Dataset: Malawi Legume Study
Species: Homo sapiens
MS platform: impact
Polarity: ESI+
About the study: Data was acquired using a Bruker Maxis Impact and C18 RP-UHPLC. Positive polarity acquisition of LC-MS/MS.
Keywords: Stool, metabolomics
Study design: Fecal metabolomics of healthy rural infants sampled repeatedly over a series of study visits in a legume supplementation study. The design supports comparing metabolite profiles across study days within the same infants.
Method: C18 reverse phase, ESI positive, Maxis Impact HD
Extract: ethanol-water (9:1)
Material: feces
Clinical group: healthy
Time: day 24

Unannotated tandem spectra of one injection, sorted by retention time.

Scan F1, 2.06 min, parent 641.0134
peak_mz: [602.020, 367.865, 395.971, 542.004, 224.100, 470.299, 330.704, 385.065, 155.084, 354.010, 278.024, 616.315, 462.862, 620.986, 204.093, 266.001, 585.031, 276.922, 165.941, 329.954, 393.972, 582.026]
i: [999, 650, 633, 633, 550, 533, 516, 516, 500, 500, 483, 466, 450, 433, 416, 416, 416, 400, 383, 383, 383, 383]

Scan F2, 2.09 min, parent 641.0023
peak_mz: [640.998, 602.018, 504.119, 600.513, 632.684, 637.971, 408.688, 487.905, 319.707, 477.984, 509.286, 525.476, 147.041, 521.135, 458.045, 249.978, 511.491, 608.059, 623.067, 389.358, 622.014, 84.046]
i: [999, 603, 371, 297, 272, 272, 264, 256, 248, 239, 239, 239, 231, 231, 223, 215, 215, 215, 206, 198, 198, 190]

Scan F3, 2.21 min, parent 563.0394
peak_mz: [293.013, 271.034, 294.017, 311.025, 295.008, 371.042, 334.050, 494.972, 213.983, 488.304, 434.345, 344.996, 481.071, 415.079, 524.796, 294.146, 433.118, 464.991, 425.007, 350.922, 462.001, 507.219]
i: [999, 132, 132, 108, 94, 83, 60, 60, 52, 52, 51, 49, 49, 47, 47, 45, 45, 43, 42, 40, 40, 40]

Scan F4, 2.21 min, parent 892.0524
peak_mz: [622.030, 271.030, 156.011, 623.028, 540.003, 270.996, 477.990, 558.011, 272.036, 273.028, 413.976, 272.024, 622.112, 309.954, 621.944, 624.111, 523.088, 563.942, 289.945, 478.978, 412.984, 202.250]
i: [999, 622, 385, 159, 93, 58, 55, 55, 54, 47, 45, 43, 43, 43, 39, 38, 34, 34, 32, 32, 30, 29]

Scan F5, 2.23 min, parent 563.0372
peak_mz: [293.013, 294.016, 295.010, 311.023, 296.015, 344.999, 512.304, 401.036, 443.031, 363.010, 283.192, 262.142, 87.052, 190.027, 244.129, 292.026, 514.900, 212.022, 416.409, 479.486, 487.552, 147.015]
i: [999, 213, 105, 49, 46, 37, 36, 35, 33, 30, 28, 24, 23, 23, 23, 23, 23, 22, 22, 22, 22, 21]

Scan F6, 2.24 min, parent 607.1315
peak_mz: [337.105, 271.031, 363.001, 338.107, 293.031, 462.270, 339.098, 335.153, 456.935, 199.025, 249.153, 435.160, 465.120, 334.914, 469.192, 328.213, 403.682, 570.447, 550.973, 168.907, 244.916, 335.178]
i: [999, 177, 157, 117, 77, 73, 67, 66, 66, 62, 60, 60, 60, 58, 58, 56, 56, 56, 54, 50, 50, 48]

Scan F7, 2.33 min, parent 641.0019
peak_mz: [641.003, 163.038, 149.025, 617.967, 282.076, 307.037, 330.029, 639.329, 482.273, 511.061, 603.017, 637.956, 249.900, 117.073, 486.225, 499.272, 552.865, 569.211, 329.019, 481.235, 521.041, 582.017]
i: [999, 511, 164, 155, 150, 150, 137, 137, 132, 132, 132, 132, 123, 119, 119, 119, 119, 119, 114, 114, 114, 114]

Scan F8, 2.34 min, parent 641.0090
peak_mz: [163.041, 637.983, 602.034, 597.800, 274.929, 476.982, 405.857, 530.209, 477.028, 517.999, 549.958, 617.328, 457.177, 307.691, 475.874, 267.286, 538.111, 117.033, 351.921, 204.080, 395.973, 146.969]
i: [999, 882, 765, 519, 467, 454, 441, 441, 428, 428, 428, 428, 415, 402, 402, 389, 389, 376, 376, 363, 363, 350]

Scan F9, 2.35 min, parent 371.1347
peak_mz: [179.071, 137.061, 349.009, 180.075, 360.005, 358.013, 296.936, 311.094, 348.002, 349.140, 138.064, 253.059, 229.921, 353.118, 252.922, 147.055, 111.041, 227.935, 329.988, 161.133, 276.985, 312.923]
i: [999, 959, 151, 118, 116, 97, 89, 89, 78, 76, 70, 66, 63, 63, 59, 57, 56, 56, 56, 54, 54, 50]

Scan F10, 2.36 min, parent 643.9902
peak_mz: [641.014, 602.029, 641.511, 217.127, 331.410, 449.486, 609.118, 286.027, 413.231, 501.981, 223.071, 311.958, 540.938, 344.000, 377.975, 463.024, 622.041, 213.143, 478.042, 517.974, 526.941, 283.008]
i: [999, 790, 748, 294, 279, 259, 245, 238, 231, 231, 224, 224, 224, 217, 210, 210, 210, 203, 203, 196, 196, 189]

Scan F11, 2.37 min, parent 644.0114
peak_mz: [644.011, 602.023, 641.007, 641.507, 255.004, 253.215, 564.204, 582.012, 335.952, 302.219, 286.948, 460.005, 642.006, 161.996, 288.929, 337.209, 467.055, 489.043, 525.020, 627.074, 269.033, 517.996]
i: [999, 191, 153, 110, 103, 90, 79, 79, 74, 72, 70, 70, 70, 65, 59, 59, 59, 59, 59, 59, 56, 56]

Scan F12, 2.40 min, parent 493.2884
peak_mz: [265.086, 169.134, 255.085, 119.051, 428.294, 369.684, 112.111, 467.263, 466.262, 393.067, 229.200, 225.089, 176.975, 458.932, 481.258, 419.014, 407.043, 129.138, 155.122, 206.120, 437.191, 223.071]
i: [999, 612, 612, 599, 537, 524, 512, 512, 487, 475, 462, 450, 412, 412, 412, 399, 387, 375, 375, 375, 350, 337]

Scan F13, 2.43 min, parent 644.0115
peak_mz: [644.011, 602.035, 641.000, 641.493, 594.539, 562.008, 428.137, 603.023, 167.953, 334.187, 476.089, 607.422, 448.057, 397.041, 460.142, 642.018, 502.943, 247.049, 331.122, 410.230, 538.008, 358.054]
i: [999, 142, 125, 90, 51, 50, 47, 44, 42, 42, 42, 42, 39, 37, 37, 37, 36, 35, 35, 35, 35, 33]

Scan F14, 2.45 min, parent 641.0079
peak_mz: [641.003, 602.017, 163.043, 406.997, 502.994, 341.107, 395.128, 443.663, 638.173, 535.162, 453.843, 169.130, 573.650, 622.032, 339.225, 390.807, 446.070, 387.976, 498.400, 373.971, 501.988, 517.138]
i: [999, 375, 333, 201, 196, 185, 185, 174, 174, 164, 159, 153, 153, 153, 143, 143, 143, 137, 137, 132, 132, 132]

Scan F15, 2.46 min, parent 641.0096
peak_mz: [602.021, 459.982, 562.121, 506.394, 545.854, 495.953, 275.014, 460.086, 500.887, 447.802, 510.940, 432.964, 638.136, 164.962, 431.919, 126.049, 204.057, 279.290, 474.581, 243.925, 442.935, 526.610]
i: [999, 886, 790, 677, 612, 596, 580, 580, 564, 548, 548, 516, 500, 467, 467, 451, 451, 451, 451, 435, 435, 435]

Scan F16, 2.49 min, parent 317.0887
peak_mz: [149.060, 150.062, 105.035, 308.081, 286.101, 151.067, 153.093, 301.113, 239.904, 102.088, 117.986, 261.032, 283.154, 106.038, 242.141, 97.030, 297.225, 216.143, 268.915, 188.068, 281.975, 292.920]
i: [999, 161, 156, 119, 79, 77, 77, 77, 70, 61, 61, 61, 56, 54, 54, 51, 49, 47, 47, 42, 40, 40]

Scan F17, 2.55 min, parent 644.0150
peak_mz: [644.009, 640.997, 602.016, 448.133, 419.002, 641.498, 518.133, 590.062, 213.117, 517.995, 462.109, 391.952, 360.096, 598.616, 393.980, 207.060, 298.110, 492.937, 319.988, 407.403, 486.241, 152.046]
i: [999, 240, 108, 72, 61, 59, 53, 51, 50, 48, 47, 45, 44, 44, 42, 41, 41, 41, 39, 39, 39, 38]

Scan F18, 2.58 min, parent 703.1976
peak_mz: [644.006, 162.056, 208.064, 703.197, 352.101, 190.052, 645.018, 163.054, 334.085, 645.912, 649.164, 317.093, 483.947, 567.394, 410.310, 606.149, 209.059, 622.034, 665.965, 206.047, 497.557, 431.410]
i: [999, 879, 463, 367, 340, 302, 254, 216, 165, 141, 127, 124, 120, 120, 117, 117, 113, 113, 113, 110, 110, 106]

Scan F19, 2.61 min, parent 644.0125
peak_mz: [644.012, 602.028, 640.994, 582.013, 641.509, 518.013, 396.981, 169.098, 636.827, 618.096, 545.186, 603.041, 602.517, 228.910, 337.119, 337.966, 185.946, 529.208, 558.984, 532.267, 479.981, 246.918]
i: [999, 113, 88, 60, 56, 53, 44, 42, 42, 38, 37, 34, 33, 32, 31, 31, 30, 30, 30, 29, 28, 27]

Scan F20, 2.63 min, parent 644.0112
peak_mz: [644.009, 602.016, 641.503, 640.996, 290.196, 558.030, 131.082, 558.451, 332.947, 562.023, 292.167, 154.038, 229.991, 288.934, 631.498, 281.110, 409.134, 432.290, 223.993, 238.052, 248.930, 341.221]
i: [999, 197, 113, 105, 103, 86, 72, 72, 70, 70, 68, 66, 66, 64, 62, 55, 55, 55, 53, 53, 53, 53]

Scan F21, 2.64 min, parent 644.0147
peak_mz: [644.011, 641.002, 602.023, 641.509, 366.137, 375.112, 463.397, 467.129, 365.181, 290.929, 430.497, 337.109, 530.211, 539.982, 302.078, 325.022, 321.049, 471.494, 329.053, 582.993, 572.581, 223.072]
i: [999, 188, 156, 117, 33, 33, 32, 31, 28, 27, 27, 26, 26, 26, 26, 26, 25, 25, 24, 24, 23, 21]

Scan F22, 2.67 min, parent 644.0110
peak_mz: [644.006, 641.006, 602.021, 637.974, 603.027, 623.189, 505.539, 360.253, 424.923, 213.129, 318.000, 641.077, 228.905, 467.718, 478.181, 517.995, 621.798, 500.885, 268.934, 344.994, 638.218, 534.130]
i: [999, 189, 115, 89, 83, 83, 74, 72, 68, 66, 66, 66, 64, 64, 64, 64, 64, 62, 59, 59, 59, 57]

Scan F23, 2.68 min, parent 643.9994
peak_mz: [641.009, 602.034, 548.259, 603.033, 631.505, 448.548, 640.185, 641.511, 622.014, 524.901, 642.495, 579.009, 478.013, 579.156, 517.996, 410.164, 170.998, 319.054, 486.746, 557.322, 332.841, 435.984]
i: [999, 304, 144, 144, 132, 129, 123, 123, 111, 108, 108, 105, 99, 96, 93, 87, 84, 84, 84, 81, 78, 78]

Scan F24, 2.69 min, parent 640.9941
peak_mz: [602.027, 603.034, 206.925, 373.232, 503.236, 536.618, 286.146, 301.284, 508.143, 464.013, 199.953, 398.483, 373.085, 546.323, 249.137, 456.969, 525.233, 612.300, 614.977, 432.037, 622.013, 638.649]
i: [999, 300, 283, 283, 283, 283, 275, 266, 266, 258, 250, 250, 233, 233, 225, 225, 225, 225, 225, 216, 216, 216]

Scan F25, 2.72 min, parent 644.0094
peak_mz: [644.013, 602.025, 641.011, 641.504, 334.189, 603.025, 358.924, 269.999, 432.260, 123.062, 352.942, 565.238, 244.125, 528.105, 582.020, 317.000, 500.001, 574.209, 176.014, 162.048, 338.008, 318.182]
i: [999, 150, 149, 91, 62, 58, 55, 51, 51, 48, 48, 45, 43, 43, 43, 42, 42, 42, 40, 39, 39, 37]

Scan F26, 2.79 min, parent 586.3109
peak_mz: [586.315, 532.281, 206.117, 147.043, 440.284, 119.051, 533.286, 560.250, 476.746, 542.614, 533.374, 178.135, 414.220, 553.048, 160.137, 208.115, 271.048, 455.047, 276.956, 442.265, 526.185, 543.039]
i: [999, 484, 450, 227, 181, 178, 172, 129, 113, 107, 104, 101, 92, 92, 89, 89, 89, 86, 83, 83, 83, 83]

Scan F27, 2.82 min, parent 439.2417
peak_mz: [147.044, 292.202, 204.102, 205.106, 275.177, 218.116, 437.234, 104.932, 163.041, 120.054, 286.123, 274.191, 414.432, 431.087, 292.133, 359.046, 423.232, 276.145, 415.164, 97.029, 203.122, 289.189]
i: [999, 954, 670, 304, 216, 125, 116, 114, 111, 108, 105, 102, 94, 94, 91, 91, 88, 85, 85, 82, 82, 80]

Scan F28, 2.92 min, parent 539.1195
peak_mz: [539.118, 163.039, 377.076, 359.079, 271.056, 361.083, 120.080, 317.040, 177.070, 434.461, 164.041, 471.173, 536.871, 165.056, 447.135, 456.305, 536.294, 322.975, 535.749, 135.043, 223.016, 267.040]
i: [999, 423, 155, 103, 85, 81, 68, 66, 64, 64, 59, 59, 57, 55, 55, 55, 55, 53, 53, 52, 52, 52]

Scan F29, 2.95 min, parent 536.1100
peak_mz: [163.038, 377.082, 135.040, 145.031, 319.082, 164.042, 530.773, 127.044, 536.110, 196.033, 484.266, 533.772, 151.114, 215.056, 323.074, 456.659, 114.972, 457.246, 197.042, 186.053, 378.085, 185.018]
i: [999, 290, 127, 120, 93, 85, 76, 74, 68, 66, 65, 63, 61, 61, 61, 57, 53, 53, 51, 49, 47, 46]

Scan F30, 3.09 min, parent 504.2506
peak_mz: [504.252, 321.119, 165.055, 163.043, 185.012, 313.155, 340.844, 433.669, 117.032, 501.257, 105.033, 123.043, 379.066, 220.058, 345.206, 357.038, 119.086, 201.087, 314.071, 469.200, 218.999, 250.972]
i: [999, 174, 164, 144, 114, 114, 114, 111, 107, 107, 104, 104, 104, 101, 97, 97, 94, 90, 90, 90, 84, 84]
